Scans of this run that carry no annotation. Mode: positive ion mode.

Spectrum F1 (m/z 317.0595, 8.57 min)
very strong [>60%] | 302.044
medium [5-25%] | 119.112, 131.085, 137.026, 274.049, 303.041, 304.069

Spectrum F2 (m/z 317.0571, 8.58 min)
very strong [>60%] | 302.041
medium [5-25%] | 301.037, 303.046
weak [<5%] | 110.034, 119.086, 131.085, 137.021, 157.133, 159.113, 274.041, 274.110, 285.073, 301.078, 304.041

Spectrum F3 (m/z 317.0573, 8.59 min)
very strong [>60%] | 302.042
medium [5-25%] | 303.047
weak [<5%] | 153.016, 274.051, 301.030, 304.045

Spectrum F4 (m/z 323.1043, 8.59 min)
very strong [>60%] | 177.055
strong [25-60%] | 145.029
medium [5-25%] | 178.061
weak [<5%] | 83.048, 117.034, 137.057, 146.028, 149.073, 163.038, 179.051, 179.079, 219.065

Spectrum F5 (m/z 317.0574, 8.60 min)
very strong [>60%] | 302.041
medium [5-25%] | 303.045
weak [<5%] | 137.021, 274.050, 301.037, 304.049

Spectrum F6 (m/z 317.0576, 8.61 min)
very strong [>60%] | 302.041
medium [5-25%] | 303.045
weak [<5%] | 274.048, 301.034, 304.045

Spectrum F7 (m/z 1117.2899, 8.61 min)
very strong [>60%] | 317.064, 323.109
medium [5-25%] | 305.105, 318.072, 324.120, 324.241
weak [<5%] | 317.216, 323.267, 325.078

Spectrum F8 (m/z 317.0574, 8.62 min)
very strong [>60%] | 302.042
medium [5-25%] | 303.046
weak [<5%] | 228.041, 274.047, 301.033, 304.047

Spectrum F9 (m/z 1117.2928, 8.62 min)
very strong [>60%] | 317.067, 323.110
medium [5-25%] | 305.109, 318.075, 324.120
weak [<5%] | 305.175

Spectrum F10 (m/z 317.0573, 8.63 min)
very strong [>60%] | 302.042
medium [5-25%] | 303.046
weak [<5%] | 137.022, 228.044, 274.045, 301.033, 304.050

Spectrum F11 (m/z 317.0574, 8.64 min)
very strong [>60%] | 302.041
medium [5-25%] | 303.044
weak [<5%] | 274.047, 301.035, 304.049

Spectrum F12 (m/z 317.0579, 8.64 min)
very strong [>60%] | 302.041
medium [5-25%] | 303.045
weak [<5%] | 274.046, 301.034, 304.048

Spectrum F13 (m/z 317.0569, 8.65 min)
very strong [>60%] | 302.042
medium [5-25%] | 303.045
weak [<5%] | 274.047, 301.033, 304.048

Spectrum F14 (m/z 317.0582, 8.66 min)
very strong [>60%] | 302.042
medium [5-25%] | 303.045
weak [<5%] | 137.024, 274.046, 301.035, 304.047

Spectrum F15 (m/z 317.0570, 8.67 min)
very strong [>60%] | 302.042
medium [5-25%] | 303.045
weak [<5%] | 137.023, 274.046, 301.034, 304.047

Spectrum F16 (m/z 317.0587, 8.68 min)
very strong [>60%] | 302.042
medium [5-25%] | 303.045
weak [<5%] | 274.048, 301.034, 304.047

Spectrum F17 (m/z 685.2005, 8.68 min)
very strong [>60%] | 147.044
strong [25-60%] | 309.097
medium [5-25%] | 148.052, 163.040, 165.052, 179.067, 197.074, 291.081, 310.098, 317.059
weak [<5%] | 292.085

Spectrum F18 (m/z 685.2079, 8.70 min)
very strong [>60%] | 147.043
medium [5-25%] | 148.051, 163.038, 165.053, 179.070, 291.086, 309.099, 310.087, 317.073, 673.037
weak [<5%] | 77.043, 109.065, 352.232

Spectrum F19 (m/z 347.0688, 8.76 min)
very strong [>60%] | 332.053
medium [5-25%] | 333.058
weak [<5%] | 153.019, 261.035, 286.052, 287.051, 303.055, 304.065, 314.043, 315.051, 317.026, 318.026, 331.046, 334.057

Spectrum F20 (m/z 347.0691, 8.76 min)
very strong [>60%] | 332.053
medium [5-25%] | 333.057
weak [<5%] | 153.018, 258.046, 286.048, 287.059, 289.033, 301.044, 304.059, 314.036, 315.047, 317.030, 331.039, 334.051

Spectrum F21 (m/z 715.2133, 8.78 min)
very strong [>60%] | 177.054
medium [5-25%] | 163.037, 164.049, 178.058, 178.111, 179.072, 180.087, 339.115, 339.178, 347.084

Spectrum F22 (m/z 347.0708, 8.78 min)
very strong [>60%] | 332.052, 347.076
medium [5-25%] | 333.057
weak [<5%] | 153.018, 286.061, 287.049, 289.031, 301.017, 304.083, 314.042, 315.046, 317.023, 331.038, 334.046

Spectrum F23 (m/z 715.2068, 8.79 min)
very strong [>60%] | 177.054
medium [5-25%] | 163.036, 178.056, 179.068, 339.109, 359.112
weak [<5%] | 145.033, 195.064, 340.116, 341.114, 342.133

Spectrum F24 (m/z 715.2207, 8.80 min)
very strong [>60%] | 177.054
medium [5-25%] | 163.047, 178.059, 179.076, 339.104
weak [<5%] | 163.110, 180.076, 181.059, 211.964, 321.082, 321.133, 325.108, 340.115, 359.121

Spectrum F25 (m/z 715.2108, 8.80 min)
very strong [>60%] | 177.055
medium [5-25%] | 163.039, 178.057, 179.067, 339.110
weak [<5%] | 145.040, 164.038, 181.073, 321.113, 340.110, 341.124, 347.075, 347.273, 608.869

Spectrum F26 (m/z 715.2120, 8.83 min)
very strong [>60%] | 177.054
medium [5-25%] | 145.026, 163.040, 178.056, 179.071, 339.101
weak [<5%] | 145.063, 164.044, 340.108, 359.100

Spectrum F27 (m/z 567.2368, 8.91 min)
very strong [>60%] | 121.101, 149.096
strong [25-60%] | 167.105, 179.070, 311.147
medium [5-25%] | 79.054, 93.071, 107.085, 119.086, 122.105, 150.103, 151.073, 197.082, 293.136

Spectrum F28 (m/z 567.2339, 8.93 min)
very strong [>60%] | 121.101, 149.096, 179.070
strong [25-60%] | 93.070, 167.107, 311.150
medium [5-25%] | 107.086, 119.085, 122.105, 127.038, 150.100, 161.061, 197.083, 293.137

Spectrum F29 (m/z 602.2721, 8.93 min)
very strong [>60%] | 121.101, 149.094, 311.150
strong [25-60%] | 167.108, 179.071, 293.142, 312.146
medium [5-25%] | 93.070, 122.104, 127.049, 150.099, 197.085, 294.147, 549.224

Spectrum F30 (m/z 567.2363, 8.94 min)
very strong [>60%] | 121.101, 149.096, 179.069
strong [25-60%] | 93.071, 167.106, 293.138, 311.150
medium [5-25%] | 107.085, 119.088, 122.105, 150.098, 180.075, 197.081, 312.151

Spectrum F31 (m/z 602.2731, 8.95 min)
very strong [>60%] | 121.101, 149.095, 311.147
strong [25-60%] | 167.106, 179.069
medium [5-25%] | 93.069, 119.085, 145.050, 150.096, 197.088, 239.088, 293.138, 312.150, 531.237

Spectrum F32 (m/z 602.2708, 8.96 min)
very strong [>60%] | 121.101, 149.095, 311.151
strong [25-60%] | 167.106, 179.068
medium [5-25%] | 93.070, 107.085, 119.084, 150.101, 168.109, 197.085, 239.091, 293.136, 312.150

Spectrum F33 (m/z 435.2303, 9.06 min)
very strong [>60%] | 129.071, 147.080
strong [25-60%] | 183.116, 297.187, 315.195
medium [5-25%] | 95.084, 123.117, 148.083, 151.110, 195.113, 223.151, 251.175, 269.194, 279.176

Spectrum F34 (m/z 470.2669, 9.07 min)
very strong [>60%] | 147.081
strong [25-60%] | 129.071, 169.120, 297.183, 315.193
medium [5-25%] | 95.084, 148.087, 151.111, 195.116, 279.168, 296.162, 313.177, 314.200, 316.199

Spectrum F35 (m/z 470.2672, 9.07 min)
very strong [>60%] | 147.080, 315.195
strong [25-60%] | 169.122, 297.182
medium [5-25%] | 117.072, 129.073, 145.063, 151.111, 183.123, 279.172, 287.200, 313.179, 316.198, 375.221

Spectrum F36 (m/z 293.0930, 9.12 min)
very strong [>60%] | 147.043
medium [5-25%] | 119.048, 148.044
weak [<5%] | 83.056, 91.052, 107.049, 111.041

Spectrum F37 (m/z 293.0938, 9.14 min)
very strong [>60%] | 147.045
medium [5-25%] | 119.049, 148.048
weak [<5%] | 91.052, 120.058, 135.078, 163.035, 201.082, 221.078, 221.151

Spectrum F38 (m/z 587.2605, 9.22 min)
very strong [>60%] | 169.122, 179.070, 331.171
strong [25-60%] | 123.116, 329.177
medium [5-25%] | 151.114, 161.058, 170.126, 180.072, 197.080, 239.112, 313.158, 491.236, 551.255

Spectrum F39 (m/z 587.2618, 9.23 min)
very strong [>60%] | 169.122
strong [25-60%] | 123.116, 179.070, 329.175, 331.172
medium [5-25%] | 161.058, 170.125, 197.082, 295.149, 313.161, 332.186, 347.181, 491.213, 551.244

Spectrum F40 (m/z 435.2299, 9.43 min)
very strong [>60%] | 129.070, 147.080
strong [25-60%] | 297.184, 315.194
medium [5-25%] | 95.088, 123.118, 151.110, 195.119, 197.128, 223.143, 251.178, 269.188, 271.165, 279.181

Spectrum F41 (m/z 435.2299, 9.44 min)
very strong [>60%] | 147.080
strong [25-60%] | 129.069, 297.183
medium [5-25%] | 95.086, 117.069, 119.086, 148.084, 151.111, 169.118, 195.117, 271.167, 279.177, 285.186, 315.194

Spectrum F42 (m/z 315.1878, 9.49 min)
very strong [>60%] | 147.080
strong [25-60%] | 95.086
medium [5-25%] | 81.067, 123.116, 129.067, 131.084, 143.088, 148.082, 155.084, 159.082, 169.102, 183.116, 195.116, 302.040

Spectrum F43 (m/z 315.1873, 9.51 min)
very strong [>60%] | 147.080
strong [25-60%] | 95.085
medium [5-25%] | 81.069, 107.047, 119.084, 123.117, 129.070, 131.085, 143.084, 148.084, 151.112, 159.081, 183.120, 195.113

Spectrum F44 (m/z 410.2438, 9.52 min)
very strong [>60%] | 147.080, 315.194
strong [25-60%] | 297.184
medium [5-25%] | 95.086, 151.110, 159.077, 169.122, 183.120, 195.122, 251.184, 279.172, 285.189, 298.187, 316.200

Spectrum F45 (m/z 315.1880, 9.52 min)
very strong [>60%] | 147.080
strong [25-60%] | 95.086
medium [5-25%] | 81.069, 107.049, 109.101, 123.117, 131.085, 143.085, 148.084, 151.114, 157.102, 159.083, 181.101, 183.116

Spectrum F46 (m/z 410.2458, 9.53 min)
very strong [>60%] | 147.081, 315.193
strong [25-60%] | 297.186
medium [5-25%] | 95.085, 129.069, 151.109, 169.120, 195.122, 251.182, 269.195, 285.186, 287.200, 298.188, 316.198

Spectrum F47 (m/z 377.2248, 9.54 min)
very strong [>60%] | 129.070, 147.081
strong [25-60%] | 299.199
medium [5-25%] | 91.051, 95.085, 117.068, 131.085, 133.064, 145.098, 148.084, 151.116, 159.113, 231.137, 297.182

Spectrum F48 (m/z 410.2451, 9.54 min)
very strong [>60%] | 147.079, 315.195
strong [25-60%] | 297.185
medium [5-25%] | 95.087, 143.087, 151.108, 231.145, 251.178, 257.160, 279.168, 285.182, 287.199, 298.191, 316.201

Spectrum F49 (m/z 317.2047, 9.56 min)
very strong [>60%] | 131.086
strong [25-60%] | 95.083, 147.079
medium [5-25%] | 71.047, 81.066, 91.056, 119.088, 129.067, 132.087, 143.084, 145.098, 159.080, 169.115, 302.047

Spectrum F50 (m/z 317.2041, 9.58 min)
very strong [>60%] | 131.086
medium [5-25%] | 91.057, 95.085, 119.083, 123.116, 129.069, 132.089, 133.101, 143.082, 147.080, 157.108, 169.104, 183.115, 302.037

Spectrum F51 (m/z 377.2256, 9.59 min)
very strong [>60%] | 131.085
strong [25-60%] | 287.202, 299.199
medium [5-25%] | 129.067, 133.102, 143.091, 147.080, 159.117, 183.116, 185.131, 197.133, 259.167, 271.202, 317.211

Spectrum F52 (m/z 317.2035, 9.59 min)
very strong [>60%] | 131.086
strong [25-60%] | 302.040
medium [5-25%] | 81.069, 91.054, 95.087, 109.101, 129.070, 132.090, 143.085, 153.021, 253.208, 274.045, 299.206, 303.047

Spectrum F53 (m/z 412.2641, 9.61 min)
very strong [>60%] | 131.086
medium [5-25%] | 91.053, 95.085, 132.088, 143.080, 151.115, 169.129, 287.202, 299.203, 299.276, 317.212
weak [<5%] | 133.100, 159.117, 300.202

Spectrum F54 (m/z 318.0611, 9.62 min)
very strong [>60%] | 131.086
strong [25-60%] | 302.041
medium [5-25%] | 91.054, 95.084, 117.066, 119.086, 132.088, 143.086, 153.017, 229.049, 257.046, 274.043, 285.041, 303.044

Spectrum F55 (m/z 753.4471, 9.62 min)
very strong [>60%] | 317.206, 377.233
strong [25-60%] | 131.085, 299.201
medium [5-25%] | 132.089, 167.107, 169.124, 169.150, 300.200, 317.114, 318.210, 377.379, 378.235, 379.223

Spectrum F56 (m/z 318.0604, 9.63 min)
very strong [>60%] | 131.085, 302.043
strong [25-60%] | 285.040
medium [5-25%] | 81.069, 91.055, 95.085, 109.101, 132.088, 143.088, 153.019, 257.046, 273.033, 274.049, 303.051

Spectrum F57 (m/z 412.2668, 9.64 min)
very strong [>60%] | 131.085
medium [5-25%] | 85.070, 91.051, 95.088, 129.076, 131.140, 132.089, 133.100, 151.110, 155.125, 169.122, 287.204, 299.197, 317.201

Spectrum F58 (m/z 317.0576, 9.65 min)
very strong [>60%] | 131.086, 302.042
medium [5-25%] | 81.069, 91.055, 95.086, 123.115, 132.089, 153.019, 197.137, 229.051, 257.052, 274.048, 285.038, 303.044

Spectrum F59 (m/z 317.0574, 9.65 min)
very strong [>60%] | 131.086, 302.042
strong [25-60%] | 95.086
medium [5-25%] | 91.056, 93.068, 143.088, 153.017, 197.133, 229.044, 246.056, 274.046, 275.045, 285.037, 303.044

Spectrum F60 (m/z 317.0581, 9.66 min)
very strong [>60%] | 131.086, 302.041
medium [5-25%] | 81.068, 95.085, 147.083, 149.106, 153.017, 185.131, 229.048, 246.054, 257.047, 274.047, 285.042, 303.045

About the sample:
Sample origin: Eremophila hughesii
Mass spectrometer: micrOTOF-Q II
Preparation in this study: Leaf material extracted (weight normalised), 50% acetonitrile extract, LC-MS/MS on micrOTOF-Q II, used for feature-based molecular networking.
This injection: material: leaf extract; phylogenetic clade: h12; setting: eremean
Study: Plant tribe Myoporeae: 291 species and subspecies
